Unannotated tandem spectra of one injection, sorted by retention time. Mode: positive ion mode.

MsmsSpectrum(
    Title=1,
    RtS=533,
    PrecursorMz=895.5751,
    peaks=[(184.074, 3), (195.035, 3), (217.017, 7), (333.205, 2), (701.544, 100), (712.643, 4), (810.561, 4), (810.647, 3), (835.675, 3), (836.599, 4), (837.646, 3), (837.684, 10), (878.738, 2), (895.580, 49)]
)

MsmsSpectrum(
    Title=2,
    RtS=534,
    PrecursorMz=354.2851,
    peaks=[(59.052, 16), (87.046, 7), (103.077, 58), (119.069, 6), (146.874, 7), (148.894, 6), (175.133, 33), (195.035, 4), (232.983, 9), (233.990, 7), (294.003, 8), (319.253, 10), (337.256, 4), (354.285, 100)]
)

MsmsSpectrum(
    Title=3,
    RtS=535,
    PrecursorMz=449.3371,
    peaks=[(59.063, 63), (116.968, 10), (181.002, 3), (195.033, 21), (196.040, 15), (197.046, 14), (255.004, 13), (325.937, 5), (388.960, 4), (388.985, 9), (391.396, 2), (408.319, 6), (449.339, 100)]
)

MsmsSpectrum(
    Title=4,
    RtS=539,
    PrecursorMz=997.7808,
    peaks=[(59.063, 2), (264.268, 2), (289.293, 2), (427.358, 3), (429.371, 62), (430.381, 9), (445.366, 42), (463.371, 2), (488.431, 4), (503.410, 2), (504.435, 2), (803.628, 2), (939.717, 2), (997.788, 100)]
)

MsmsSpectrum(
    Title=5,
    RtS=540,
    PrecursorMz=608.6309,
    peaks=[(268.298, 29), (286.311, 4), (340.357, 9), (590.619, 36), (591.568, 1), (591.618, 2), (606.654, 1), (608.633, 100)]
)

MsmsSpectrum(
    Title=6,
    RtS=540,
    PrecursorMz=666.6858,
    peaks=[(59.063, 12), (203.193, 1), (264.268, 2), (280.299, 2), (298.321, 1), (369.353, 11), (393.339, 1), (524.969, 1), (608.636, 3), (608.661, 1), (630.638, 1), (631.551, 2), (648.642, 5), (666.682, 100)]
)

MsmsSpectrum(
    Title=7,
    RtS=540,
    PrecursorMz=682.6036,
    peaks=[(367.337, 29), (367.357, 11), (383.316, 31), (385.345, 80), (409.325, 15), (553.329, 17), (577.522, 30), (609.401, 18), (624.390, 7), (647.576, 9), (664.647, 29), (665.439, 20), (665.468, 38), (682.609, 100)]
)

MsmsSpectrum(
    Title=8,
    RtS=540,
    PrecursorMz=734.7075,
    peaks=[(59.061, 7), (184.072, 17), (437.353, 3), (463.384, 5), (617.635, 8), (634.643, 16), (635.622, 6), (635.651, 24), (635.681, 6), (658.675, 7), (674.623, 5), (717.532, 8), (717.594, 4), (734.712, 100)]
)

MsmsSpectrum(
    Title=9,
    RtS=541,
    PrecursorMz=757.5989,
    peaks=[(184.072, 5), (195.039, 1), (217.018, 3), (282.283, 1), (361.279, 1), (672.626, 100), (672.692, 1), (675.611, 2), (675.650, 3), (695.611, 12), (722.625, 1), (740.528, 4), (757.607, 49)]
)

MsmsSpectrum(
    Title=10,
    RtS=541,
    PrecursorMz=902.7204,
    peaks=[(59.064, 8), (184.076, 4), (195.036, 30), (253.089, 100), (603.524, 14), (603.544, 6), (708.690, 14), (708.733, 7), (842.574, 6), (843.615, 33), (844.635, 5), (844.709, 4), (867.694, 4), (899.818, 4)]
)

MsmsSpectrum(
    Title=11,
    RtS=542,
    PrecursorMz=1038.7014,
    peaks=[(195.035, 51), (282.283, 7), (310.307, 6), (371.055, 58), (389.065, 100), (429.373, 20), (614.564, 12), (844.625, 5), (844.675, 6), (844.709, 6), (985.727, 8), (985.740, 7), (985.763, 7), (1021.838, 33)]
)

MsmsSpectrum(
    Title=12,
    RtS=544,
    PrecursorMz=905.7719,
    peaks=[(184.074, 14), (253.086, 4), (293.211, 14), (294.214, 9), (577.518, 27), (578.520, 50), (605.474, 27), (606.479, 62), (631.493, 44), (632.496, 100), (846.646, 14), (870.730, 12), (888.571, 33), (888.732, 24)]
)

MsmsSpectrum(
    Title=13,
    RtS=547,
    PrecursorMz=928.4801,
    peaks=[(59.063, 2), (843.417, 3), (869.634, 1), (870.426, 4), (901.470, 15), (928.477, 100)]
)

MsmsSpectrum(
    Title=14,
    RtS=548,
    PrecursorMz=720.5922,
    peaks=[(184.073, 4), (317.210, 3), (335.224, 4), (365.320, 20), (369.350, 67), (381.314, 18), (579.533, 19), (652.650, 6), (685.554, 5), (685.603, 4), (686.622, 5), (703.557, 7), (703.589, 3), (720.586, 100)]
)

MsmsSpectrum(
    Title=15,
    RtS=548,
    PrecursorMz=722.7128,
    peaks=[(59.063, 12), (278.285, 1), (369.352, 3), (370.351, 1), (607.570, 2), (623.652, 2), (635.646, 1), (646.648, 5), (664.653, 1), (704.693, 1), (705.500, 2), (720.410, 1), (722.711, 100)]
)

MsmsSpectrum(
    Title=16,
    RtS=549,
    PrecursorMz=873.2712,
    peaks=[(59.062, 15), (184.071, 35), (184.086, 7), (195.035, 100), (574.484, 13), (575.497, 8), (577.529, 11), (599.487, 18), (679.313, 15), (813.467, 7), (815.633, 22), (815.712, 50), (856.619, 8), (864.516, 11)]
)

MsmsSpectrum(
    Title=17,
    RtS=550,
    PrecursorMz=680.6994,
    peaks=[(59.063, 6), (367.334, 4), (369.352, 34), (427.009, 3), (439.202, 5), (495.265, 22), (551.330, 25), (603.035, 2), (607.390, 31), (621.038, 4), (645.564, 10), (662.667, 7), (663.448, 100), (680.700, 54)]
)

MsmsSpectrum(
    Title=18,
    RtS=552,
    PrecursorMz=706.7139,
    peaks=[(59.063, 3), (184.073, 3), (303.232, 5), (339.287, 4), (367.333, 6), (369.351, 100), (385.346, 11), (407.351, 4), (629.535, 4), (647.545, 3), (671.580, 31), (688.603, 5), (689.708, 3), (706.711, 28)]
)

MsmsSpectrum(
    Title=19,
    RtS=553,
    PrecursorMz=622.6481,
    peaks=[(195.035, 1), (254.282, 1), (268.300, 22), (282.315, 1), (286.313, 3), (354.372, 7), (371.055, 6), (539.267, 1), (548.580, 1), (604.638, 29), (605.377, 1), (605.584, 1), (605.624, 2), (622.644, 100)]
)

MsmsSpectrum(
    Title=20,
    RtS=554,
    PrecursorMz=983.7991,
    peaks=[(165.091, 2), (385.345, 2), (403.358, 2), (417.369, 2), (427.359, 2), (429.373, 94), (430.380, 4), (445.365, 60), (446.372, 2), (485.408, 1), (503.420, 7), (504.431, 1), (789.606, 2), (983.797, 100)]
)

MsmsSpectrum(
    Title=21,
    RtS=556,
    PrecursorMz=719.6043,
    peaks=[(59.062, 11), (62.062, 2), (184.076, 3), (360.356, 3), (369.351, 1), (420.357, 1), (631.434, 2), (640.617, 10), (640.676, 1), (641.640, 4), (642.641, 1), (684.630, 4), (701.656, 1), (719.602, 100)]
)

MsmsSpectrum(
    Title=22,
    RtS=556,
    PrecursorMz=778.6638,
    peaks=[(100.112, 4), (221.049, 9), (237.043, 3), (473.329, 12), (491.348, 3), (661.670, 2), (696.594, 21), (696.633, 3), (713.562, 3), (725.599, 3), (743.625, 48), (761.620, 4), (761.645, 4), (778.661, 100)]
)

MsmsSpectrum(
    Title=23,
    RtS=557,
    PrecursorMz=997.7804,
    peaks=[(59.062, 1), (165.089, 1), (289.295, 1), (429.372, 70), (430.381, 22), (445.366, 26), (446.373, 2), (488.434, 11), (503.422, 1), (504.426, 4), (601.515, 1), (855.553, 1), (937.565, 3), (997.779, 100)]
)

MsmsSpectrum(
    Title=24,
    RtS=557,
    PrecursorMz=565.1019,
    peaks=[(116.968, 4), (195.036, 28), (252.952, 1), (268.950, 3), (295.000, 1), (310.995, 6), (329.006, 15), (353.042, 4), (371.055, 100)]
)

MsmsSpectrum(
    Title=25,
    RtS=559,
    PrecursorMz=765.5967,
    peaks=[(100.112, 4), (107.969, 1), (343.262, 3), (344.257, 2), (422.326, 2), (579.534, 1), (580.537, 11), (660.673, 2), (680.620, 100), (681.604, 2), (682.622, 2), (683.630, 15), (703.604, 18), (765.595, 82)]
)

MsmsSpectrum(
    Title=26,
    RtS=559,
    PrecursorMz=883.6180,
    peaks=[(184.072, 16), (195.035, 100), (571.473, 40), (572.471, 65), (573.485, 45), (574.493, 65), (586.446, 10), (599.504, 18), (600.512, 26), (612.473, 9), (689.579, 10), (779.583, 57), (848.694, 7), (866.702, 54)]
)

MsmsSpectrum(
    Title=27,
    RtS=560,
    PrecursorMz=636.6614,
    peaks=[(268.299, 24), (282.319, 1), (286.311, 4), (296.329, 1), (354.376, 1), (368.386, 9), (618.651, 35), (619.664, 1), (634.611, 1), (636.664, 100)]
)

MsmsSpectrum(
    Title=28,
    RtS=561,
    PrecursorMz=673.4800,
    peaks=[(195.033, 2), (358.341, 14), (358.374, 1), (369.351, 6), (369.363, 2), (370.365, 5), (638.619, 100), (656.480, 1), (656.597, 1), (664.705, 2)]
)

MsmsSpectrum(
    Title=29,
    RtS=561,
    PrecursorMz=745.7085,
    peaks=[(59.062, 2), (70.067, 1), (88.077, 28), (184.075, 2), (369.362, 1), (604.543, 2), (679.613, 1), (685.634, 1), (687.545, 1), (687.582, 2), (743.307, 1), (745.705, 100)]
)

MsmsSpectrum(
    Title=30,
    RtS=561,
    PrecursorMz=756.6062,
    peaks=[(100.111, 1), (184.073, 1), (337.242, 19), (355.240, 1), (355.255, 2), (397.287, 2), (397.304, 1), (416.314, 2), (696.581, 31), (697.582, 1), (714.611, 1), (754.122, 1), (754.163, 1), (756.601, 100)]
)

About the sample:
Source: Homo sapiens
Clinical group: treatment-resistant depression
Material: blood plasma
Treatment: electroconvulsive therapy
Time: baseline before first ECT
Method: QTOF positive mode
Title: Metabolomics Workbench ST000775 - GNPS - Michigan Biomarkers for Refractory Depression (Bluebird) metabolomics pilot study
